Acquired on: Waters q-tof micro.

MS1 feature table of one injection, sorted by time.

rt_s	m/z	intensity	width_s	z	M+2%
388	906.730	1.4e3	2	-	-
388	694.681	5.1e3	2	1	7
388	1026.790	3.3e3	3	1	29
388	811.660	1.4e3	6	-	-
389	833.692	2.7e3	1	-	-
389	760.580	1.7e3	2	1	-
389	819.674	1.5e3	3	-	-
389	708.510	2.9e3	11	1	-
389	828.640	1.4e3	3	-	-
389	946.726	6.0e3	3	1	-
389	790.684	2.9e3	3	1	15
389	812.684	1.8e3	2	1	-
389	880.712	3.1e3	2	1	-
389	686.586	1.1e4	2	1	-
389	631.621	9.1e3	2	1	-
389	706.681	7.7e3	3	1	-
389	923.728	1.6e3	3	-	-
390	922.727	3.5e3	2	-	-
390	676.662	1.8e3	2	-	-
390	852.691	1.4e3	3	-	-
391	682.682	3.4e3	2	1	-
391	818.660	2.1e3	3	-	-
391	662.583	5.7e3	2	1	18
391	826.650	1.7e3	2	1	-
391	646.611	1.2e4	2	1	-
391	720.696	4.4e3	2	1	14
391	760.588	1.4e3	3	-	-
391	662.643	8.2e3	2	1	12
391	701.600	3.7e3	3	1	-
391	644.632	1.1e4	3	1	-
391	700.599	7.5e3	2	1	16
391	688.611	1.8e3	2	-	-
392	607.505	4.6e3	2	1	-
392	1076.803	4.0e3	3	1	30
392	630.581	7.7e3	2	1	11
392	367.336	5.5e3	2	1	-
392	852.696	1.6e3	2	-	-
392	629.555	1.5e3	2	-	-
392	643.577	6.2e3	2	1	-
392	623.480	7.9e3	2	1	-
392	385.348	5.3e3	1	1	-
392	368.343	1.6e3	2	-	-
392	786.628	1.4e3	3	-	-
393	974.755	2.0e3	3	1	-
393	836.691	2.9e3	2	1	-
393	1052.799	1.8e3	3	1	-
394	814.705	2.7e3	2	1	-
394	760.583	1.6e3	3	1	-
395	948.741	7.8e3	4	1	-
395	680.667	3.0e3	3	-	-
395	790.561	2.0e3	6	-	-
395	817.673	1.5e3	1	-	-
395	774.673	3.2e3	3	1	14
395	800.688	2.2e3	3	1	34
395	816.640	1.4e3	3	-	-
395	846.293	4.4e3	2	-	-
395	847.293	4.3e3	2	1	33
395	817.637	1.7e3	3	-	-
396	874.718	1.0e4	6	1	-
396	920.708	5.6e3	2	-	-
396	920.714	4.4e3	2	1	-
396	807.591	3.2e3	3	-	-
396	651.647	2.9e3	3	1	-
396	715.566	2.4e3	2	-	-
396	609.579	1.4e3	5	-	-
396	786.656	4.3e3	3	1	-
396	672.625	4.1e3	3	-	-
396	673.573	3.4e3	5	-	-
396	699.592	3.1e3	2	-	-
396	688.601	1.9e3	2	-	-
396	689.613	1.5e3	1	-	-
396	848.689	1.5e3	2	-	-
397	925.745	3.1e3	8	1	-
397	791.612	3.0e3	3	1	-
397	668.619	1.7e3	3	-	-
397	565.556	7.3e3	2	1	10
397	583.567	4.0e3	2	1	-
397	631.562	2.1e3	3	1	-
397	761.635	1.6e3	3	-	-
397	605.549	1.2e4	2	1	-
397	621.523	5.2e3	2	1	-
397	313.275	4.2e3	3	1	-
397	781.574	2.7e3	2	1	-
397	788.656	2.1e3	2	-	-
397	826.711	2.0e3	2	-	-
397	1188.100	1.5e3	2	1	-
397	924.740	6.4e3	7	-	-
397	765.600	2.5e3	2	-	-
397	827.696	1.4e3	2	-	-
397	760.640	3.1e3	2	1	15
398	923.731	8.1e3	2	-	-
398	1078.820	3.0e3	3	-	-
398	1026.791	2.9e3	2	1	25
398	708.509	2.5e3	10	-	-
398	689.552	2.6e3	5	1	19
398	664.538	1.5e3	2	-	-
398	102.128	3.3e3	28	-	-
398	1079.823	2.7e3	3	1	-
398	648.561	1.7e3	3	-	-
399	618.615	1.4e3	2	1	-
399	663.533	3.1e3	3	-	-
399	875.724	2.6e3	3	-	-
399	936.661	1.7e3	2	1	28
399	868.678	5.3e3	2	1	-
399	721.506	4.1e3	23	-	-
399	962.684	2.0e3	2	-	-
399	894.694	5.7e3	6	1	-
399	950.756	4.1e3	4	1	25
400	869.675	2.8e3	3	-	-
400	1052.805	7.3e3	3	1	35
400	686.638	1.4e3	3	-	-
400	832.696	4.6e3	3	1	22
401	634.649	2.8e3	3	1	-
401	338.342	2.7e3	25	-	-
401	818.621	1.3e3	1	-	-
401	757.575	8.3e3	4	1	-
401	817.614	1.4e3	2	-	-
401	689.563	1.7e3	3	-	-
401	736.646	9.5e3	3	1	-
401	715.588	6.5e3	2	1	-
402	731.561	8.8e3	2	1	20
402	741.601	6.0e3	3	1	15
402	684.617	3.6e3	3	-	-
402	705.544	2.1e3	3	1	-
402	760.583	1.9e3	15	1	-
402	722.508	1.8e3	13	-	-
402	751.654	1.6e3	2	-	-
402	383.330	1.6e3	3	-	-
402	1024.768	1.5e3	6	-	-
402	777.679	1.9e3	2	-	-
402	710.631	9.4e3	3	1	17
402	844.718	2.3e3	3	-	-
403	638.644	3.7e3	2	1	-
403	856.676	2.5e3	2	-	-
403	661.626	1.4e3	3	-	-
403	714.616	1.0e4	3	-	-
403	716.601	3.5e3	2	-	-
403	818.683	1.8e3	3	-	-
403	676.662	1.2e4	3	1	15
403	715.614	8.1e3	2	-	-
403	708.515	2.6e3	2	-	-
403	818.716	1.4e3	1	-	-
403	734.714	7.6e3	3	1	11
403	878.819	2.9e3	2	1	19
404	783.590	3.3e3	3	-	-
404	1078.819	2.0e3	3	1	-
404	878.809	2.0e3	1	-	-
404	759.573	1.7e3	6	-	-
405	762.661	3.8e3	4	-	-
405	767.615	1.9e3	3	1	-
405	784.593	1.7e3	3	-	-
405	763.664	2.7e3	3	1	-
406	550.591	2.8e3	2	1	-
406	852.646	2.6e3	1	1	-
406	690.605	5.8e3	4	-	-
406	764.650	3.0e3	2	-	-
406	614.624	4.4e3	2	1	-
406	723.733	4.3e3	2	1	-
406	740.613	2.5e3	2	-	-
406	369.349	2.3e3	3	-	-
407	676.650	5.3e3	3	-	-
407	853.718	1.4e3	2	-	-
407	912.741	3.9e3	3	1	26
407	924.742	3.3e3	2	1	28
407	852.722	2.0e3	2	-	-
408	1000.776	3.0e3	2	-	-
408	1001.777	2.3e3	3	-	-
408	855.665	1.9e3	2	1	-
408	789.664	1.8e3	3	-	-
408	840.728	2.8e3	2	-	-
409	1054.819	3.0e3	4	1	31
409	721.506	2.8e3	5	-	-
409	871.637	1.6e3	2	-	-
409	912.733	1.4e3	3	-	-
409	708.508	2.6e3	8	-	-
409	862.714	2.5e3	3	1	-
409	690.599	1.6e3	1	-	-
410	833.604	1.8e3	2	1	44
410	658.658	1.5e3	3	-	-
410	860.710	6.7e3	2	1	-
411	886.725	6.5e3	3	1	-
411	812.676	2.7e3	3	-	-
411	1078.813	1.5e3	3	1	39
411	858.731	3.4e3	5	1	-
411	790.561	2.0e3	9	-	-
411	678.675	2.8e3	3	1	17
411	950.771	1.7e3	1	-	-
411	974.752	1.7e3	2	1	-
412	754.691	6.6e3	3	1	-
412	771.572	6.2e3	3	1	16
412	699.055	4.6e3	1	-	-
412	791.571	1.6e3	1	-	-
412	790.552	1.9e3	2	-	-
412	974.765	1.7e3	3	-	-
412	951.774	1.5e3	2	-	-
412	664.457	3.1e3	23	-	-
412	1016.805	1.4e3	3	1	36
412	950.758	3.1e3	3	1	16
412	771.598	1.6e3	2	-	-
413	750.659	1.8e3	3	-	-
413	646.652	3.1e3	1	-	-
413	658.644	1.3e3	2	1	-
413	724.643	1.7e3	4	-	-
414	722.509	2.1e3	15	-	-
414	832.715	5.8e3	3	1	17
414	920.311	4.4e3	2	1	74
414	676.650	2.1e3	3	-	-
414	710.713	5.7e3	2	1	-
414	690.612	5.2e3	3	1	23
415	788.671	5.4e3	5	1	-
415	910.757	2.1e3	2	-	-
415	906.655	1.7e3	2	-	-
415	696.692	1.6e3	3	1	-
415	887.689	8.2e3	3	1	17
415	901.644	5.1e3	3	1	-
415	924.740	1.5e3	3	-	-
415	953.766	1.4e3	2	-	-
416	885.673	3.5e3	3	1	-
416	886.680	3.3e3	2	-	-
416	909.746	1.7e3	2	-	-
416	976.771	6.6e3	3	1	-
416	1002.789	2.8e3	3	1	30
416	197.081	2.0e3	3	-	-
416	664.452	2.1e3	2	-	-
416	1028.803	2.5e3	4	1	34
417	948.739	3.1e3	2	1	-
418	646.650	1.2e4	2	1	14
418	686.641	1.1e4	3	1	11
418	664.659	7.6e3	2	1	-
418	1054.820	3.7e3	3	1	-
418	722.683	3.5e3	2	-	-
418	727.643	2.6e3	2	-	-
418	702.614	7.6e3	3	-	-
418	814.692	3.3e3	3	1	32
418	835.620	2.8e3	3	-	-
418	819.646	2.4e3	3	-	-
418	718.576	1.5e3	2	-	-
418	929.778	1.4e3	2	-	-
418	722.711	5.1e3	2	1	-
418	743.597	2.0e3	3	1	29
418	722.659	1.9e3	3	1	-
418	809.611	1.7e3	2	-	-
418	855.719	1.5e3	3	1	33
418	701.602	3.0e3	2	-	-
418	717.582	1.9e3	3	-	-
418	952.773	9.5e3	5	1	19
419	727.617	2.0e3	2	1	-
419	836.621	1.6e3	3	-	-
419	950.760	5.2e3	3	1	-
420	1080.839	2.7e3	3	1	-
420	809.602	2.4e3	3	1	36
420	849.731	1.5e3	2	-	-
420	721.507	3.5e3	14	-	-
420	708.508	2.1e3	11	-	-
420	887.699	1.8e3	1	-	-
420	1080.828	1.5e3	2	-	-
420	367.335	3.0e3	3	1	-
420	903.750	2.9e3	3	-	-
421	896.710	5.7e3	2	1	19
421	964.698	1.9e3	2	1	24
421	922.728	6.0e3	6	1	19
421	1026.784	2.4e3	3	-	-
421	990.709	1.5e3	2	-	-
422	1052.805	2.2e3	3	1	-
422	1027.785	1.6e3	3	-	-
422	901.646	1.7e3	2	-	-
422	771.638	1.5e3	1	-	-
422	301.140	1.4e3	3	-	-
423	769.631	1.0e4	4	-	-
423	906.838	2.9e3	1	-	-
423	788.612	1.4e3	5	-	-
423	805.704	4.6e3	4	-	-
423	792.704	3.9e3	5	1	-
423	848.690	2.7e3	2	1	-
423	636.663	1.9e3	2	1	-
424	906.847	3.6e3	1	1	-
424	636.651	1.8e3	2	-	-
424	770.633	4.9e3	5	-	-
424	885.686	2.3e3	4	-	-
424	779.687	5.8e3	3	1	-
424	766.686	7.9e3	4	1	14
424	717.598	3.9e3	4	1	-
424	578.586	3.3e3	2	1	-
424	600.566	2.8e3	2	1	-
424	753.666	1.4e3	4	-	-
424	712.644	8.0e3	4	1	-
424	733.573	4.2e3	5	1	-
424	791.692	3.1e3	8	-	-
426	1056.835	8.0e3	3	1	26
426	790.690	3.9e3	9	-	-
426	967.820	3.4e3	3	1	-
426	811.618	3.1e3	6	-	-
426	832.702	1.9e3	2	-	-
426	892.755	2.1e3	2	-	-
426	796.650	1.4e3	4	-	-
427	891.733	3.1e3	3	-	-
427	167.071	1.7e3	3	-	-
427	908.745	1.7e3	1	-	-
427	900.731	1.4e3	2	-	-
427	835.681	1.4e3	1	1	-
427	858.693	4.8e3	2	1	-
427	941.782	4.5e3	3	1	19
427	878.732	6.0e3	2	-	-
427	877.717	3.0e3	3	-	-
427	892.741	2.9e3	7	-	-
427	167.069	1.7e3	3	-	-
427	833.684	7.9e3	2	1	22
428	940.774	5.4e3	3	-	-
428	914.756	4.7e3	6	1	20
428	880.724	4.5e3	2	-	-
428	795.642	2.1e3	5	-	-
428	902.659	2.0e3	1	-	-
428	966.788	1.9e3	4	-	-
428	952.769	1.5e3	3	-	-
428	1028.800	4.6e3	2	1	-
428	678.675	1.1e4	2	1	13
429	716.630	6.4e3	2	-	-
429	736.728	5.6e3	2	1	18
429	893.741	1.5e3	8	1	-
429	992.809	1.7e3	3	1	-
429	913.676	1.5e3	4	1	-
429	952.785	1.4e3	4	-	-
429	718.631	1.4e3	2	-	-
429	722.510	2.1e3	2	-	-
429	913.663	1.8e3	3	1	-
429	717.626	1.8e3	1	-	-
429	834.694	1.4e3	1	-	-
429	940.762	1.7e3	1	-	-
429	759.584	1.6e3	1	-	-
429	1018.824	1.6e3	1	-	-
430	861.636	2.0e3	3	1	-
430	867.723	1.8e3	2	-	-
430	866.723	1.6e3	3	-	-
430	449.270	1.5e3	3	-	-
430	845.659	1.8e3	1	-	-
430	907.754	1.6e3	2	-	-
430	795.646	2.5e3	3	1	-
430	840.712	2.4e3	3	1	-
430	881.760	1.4e3	2	-	-
431	994.325	3.4e3	3	1	87
431	889.739	3.0e3	2	-	-
431	1082.848	1.7e3	5	1	-
431	709.515	1.5e3	3	-	-
431	834.706	2.0e3	2	-	-
431	858.718	1.4e3	2	-	-
431	888.743	3.6e3	2	-	-
431	847.677	1.6e3	4	-	-
431	886.759	2.6e3	2	1	-
431	892.727	1.6e3	2	-	-
431	722.510	1.4e3	2	-	-
432	857.728	1.4e3	11	-	-
432	547.471	4.1e3	6	-	-
432	631.468	1.6e3	4	1	-
432	866.699	2.3e3	1	-	-
432	978.807	1.6e3	2	-	-
432	575.503	6.4e3	7	-	-
432	369.350	4.4e3	5	-	-
432	790.558	2.4e3	12	-	-
432	760.588	1.6e3	3	1	-
432	601.519	1.4e3	2	-	-
433	548.476	2.3e3	3	-	-
433	884.738	2.1e3	1	-	-
433	509.363	2.1e3	2	1	-
433	845.674	1.7e3	3	-	-
433	245.226	1.7e3	2	-	-
433	455.315	1.5e3	2	-	-
433	395.366	1.4e3	3	1	-
433	576.505	2.7e3	3	1	-
433	781.609	2.4e3	2	1	-
433	163.148	2.4e3	3	-	-
433	217.194	2.1e3	2	-	-
433	467.312	2.0e3	2	-	-
433	667.616	2.0e3	2	1	-
433	645.487	1.7e3	3	-	-
433	919.754	1.5e3	5	-	-
433	659.500	1.5e3	3	-	-
433	978.773	1.5e3	1	-	-
433	237.113	4.5e3	2	1	-
433	713.552	2.5e3	2	1	25
433	331.189	1.9e3	3	-	-
433	231.211	1.8e3	4	-	-
433	327.305	1.7e3	3	-	-
433	577.423	1.7e3	2	1	-
434	263.128	2.7e3	2	-	-
434	778.688	2.7e3	5	1	-
434	149.133	2.6e3	4	-	-
434	177.165	2.6e3	3	-	-
434	135.117	2.0e3	4	-	-
434	603.439	1.9e3	4	-	-
434	109.102	1.8e3	5	-	-
434	441.296	1.7e3	3	-	-
434	523.375	1.5e3	2	-	-
434	399.257	2.0e3	3	1	-
434	937.795	1.9e3	2	-	-
434	845.694	1.7e3	2	-	-
434	671.499	1.6e3	2	-	-
434	259.242	1.5e3	3	-	-
434	747.592	1.4e3	2	-	-
434	726.661	4.7e3	3	1	-
434	1030.817	3.6e3	4	1	37
